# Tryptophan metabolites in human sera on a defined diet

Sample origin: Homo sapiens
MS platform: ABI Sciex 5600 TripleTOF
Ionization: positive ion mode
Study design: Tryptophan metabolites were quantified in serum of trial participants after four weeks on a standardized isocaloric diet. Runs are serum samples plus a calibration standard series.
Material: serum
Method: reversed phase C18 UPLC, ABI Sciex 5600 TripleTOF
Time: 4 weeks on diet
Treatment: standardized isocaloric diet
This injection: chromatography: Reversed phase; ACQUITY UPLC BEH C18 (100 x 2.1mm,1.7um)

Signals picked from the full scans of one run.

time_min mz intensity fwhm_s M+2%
9.32 159.979 2.1e2 46 -
9.32 359.246 2.1e2 23 -
9.32 330.301 2.1e2 14 -
9.32 259.181 2.0e2 18 -
9.32 188.077 1.9e2 21 -
9.32 123.066 1.9e2 16 -
9.32 138.991 1.8e2 18 -
9.32 351.345 1.6e2 14 -
9.32 90.514 1.5e2 67 -
9.32 98.991 1.4e2 37 -
9.32 132.015 1.3e2 34 -
9.32 91.512 1.2e2 30 -
9.32 130.097 9.7e1 62 -
9.32 126.066 9.5e1 57 -
9.32 104.079 8.6e1 28 -
9.32 138.000 6.6e1 23 -
9.35 205.107 2.4e2 115 -
9.35 72.942 2.0e2 55 -
9.35 71.934 1.8e2 44 -
9.35 125.107 1.8e2 28 -
9.35 128.981 1.4e2 32 -
9.35 226.203 1.1e2 28 -
9.35 270.309 9.3e1 28 -
9.35 169.138 9.2e1 39 -
9.35 103.964 8.9e1 62 -
9.35 167.086 8.6e1 28 -
9.35 109.074 7.8e1 76 -
9.43 209.138 7.1e2 14 -
9.43 315.214 6.1e2 16 -
9.43 241.168 4.1e2 25 -
9.43 413.314 2.0e2 34 -
9.43 235.156 1.7e2 34 -
9.43 368.281 1.5e2 30 -
9.43 285.159 1.1e2 18 -
9.43 145.967 1.0e2 39 -
9.43 179.161 8.9e1 21 -
9.43 123.109 8.6e1 23 -
9.43 116.984 8.0e1 85 -
9.47 126.975 5.7e2 90 -
9.47 214.202 5.2e2 9 -
9.47 371.147 5.0e2 14 -
9.47 128.963 4.8e2 48 -
9.47 186.975 4.7e2 44 -
9.47 97.961 4.2e2 14 -
9.47 150.143 4.2e2 14 -
9.47 235.193 3.8e2 14 -
9.47 137.071 3.4e2 25 -
9.47 94.972 2.5e2 21 -
9.47 383.340 1.9e2 18 -
9.47 181.140 1.8e2 18 -
9.47 90.953 1.1e2 39 -
9.47 250.206 1.0e2 39 -
9.51 302.174 2.8e2 34 -
9.51 277.248 9.2e1 30 -
9.51 253.133 8.1e1 25 -
9.55 270.237 7.7e2 14 -
9.55 341.132 6.7e2 16 -
9.55 236.188 6.7e2 9 -
9.55 100.966 5.8e2 16 -
9.55 370.319 5.6e2 9 -
9.55 141.971 5.2e2 28 -
9.55 273.197 4.8e2 16 -
9.55 241.278 4.5e2 11 -
9.55 149.037 4.4e2 37 -
9.55 80.055 4.3e2 34 -
9.55 220.137 4.3e2 21 -
9.55 251.152 3.4e2 16 -
9.55 114.980 3.3e2 41 -
9.55 221.141 3.2e2 16 -
9.55 151.124 2.7e2 14 -
9.55 179.124 1.9e2 44 -
9.55 336.168 1.3e2 94 -
9.55 197.173 1.0e2 18 -
9.55 143.121 8.6e1 41 -
9.58 69.998 2.1e2 67 -
9.58 84.003 1.8e2 44 -
9.58 211.155 1.3e2 25 -
9.58 274.121 1.2e2 21 -
9.58 131.979 9.4e1 76 -
9.58 100.084 9.2e1 37 -
9.58 239.262 7.1e1 34 -
9.58 59.052 6.4e1 25 -
9.58 349.224 6.3e1 21 -
9.58 86.066 5.9e1 37 -
9.58 79.004 5.6e1 16 -
9.62 61.044 3.4e2 41 -
9.62 215.113 3.2e2 7 -
9.62 70.996 1.8e2 37 -
9.66 355.150 5.3e2 9 -
9.66 207.160 4.3e2 12 -
9.66 111.090 4.2e2 9 -
9.66 139.088 2.6e2 18 -
9.66 155.121 2.6e2 32 -
9.66 366.181 1.2e2 21 -
9.66 253.207 9.5e1 14 -
9.66 155.015 8.4e1 14 -
9.70 350.270 7.6e2 12 -
9.70 118.096 3.3e2 32 -
9.70 265.169 2.5e2 16 -
9.70 369.196 2.5e2 11 -
